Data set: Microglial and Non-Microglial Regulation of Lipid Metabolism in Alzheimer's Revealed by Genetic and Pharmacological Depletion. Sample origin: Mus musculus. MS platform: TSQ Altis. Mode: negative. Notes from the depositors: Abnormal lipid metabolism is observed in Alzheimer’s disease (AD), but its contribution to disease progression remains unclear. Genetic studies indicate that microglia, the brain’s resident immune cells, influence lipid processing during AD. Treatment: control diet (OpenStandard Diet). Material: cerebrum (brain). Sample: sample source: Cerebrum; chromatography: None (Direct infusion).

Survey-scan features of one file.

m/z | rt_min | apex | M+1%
653.8 | 0.20 | 5.4e4 | -
860.0 | 0.20 | 5.2e4 | -
901.8 | 0.20 | 5.1e4 | -
702.4 | 0.20 | 5.0e4 | -
658.7 | 0.20 | 5.0e4 | -
971.1 | 0.20 | 4.7e4 | 97
685.1 | 0.20 | 4.4e4 | -
829.4 | 0.20 | 4.3e4 | -
897.4 | 0.20 | 4.1e4 | -
788.9 | 0.21 | 8.9e4 | -
905.0 | 0.21 | 8.2e4 | 59
786.8 | 0.21 | 7.9e4 | -
831.3 | 0.21 | 7.8e4 | -
727.1 | 0.21 | 7.6e4 | -
694.9 | 0.21 | 7.5e4 | -
932.9 | 0.21 | 7.4e4 | -
950.4 | 0.21 | 7.3e4 | -
975.4 | 0.21 | 7.1e4 | -
863.5 | 0.21 | 6.8e4 | -
787.9 | 0.21 | 6.7e4 | -
812.0 | 0.21 | 6.6e4 | -
785.8 | 0.21 | 6.6e4 | -
848.1 | 0.21 | 6.6e4 | -
918.6 | 0.21 | 5.7e4 | -
841.9 | 0.21 | 5.7e4 | -
800.7 | 0.21 | 5.4e4 | -
739.2 | 0.21 | 4.6e4 | -
747.3 | 0.23 | 9.3e4 | -
804.7 | 0.23 | 9.1e4 | -
957.5 | 0.23 | 8.2e4 | -
941.9 | 0.23 | 8.0e4 | 63
795.4 | 0.23 | 8.0e4 | -
992.7 | 0.23 | 7.9e4 | -
979.9 | 0.23 | 7.3e4 | -
754.9 | 0.23 | 7.2e4 | 74
887.4 | 0.23 | 6.7e4 | -
973.1 | 0.23 | 6.6e4 | 74
784.3 | 0.23 | 6.2e4 | -
757.5 | 0.23 | 6.2e4 | -
741.9 | 0.23 | 6.2e4 | -
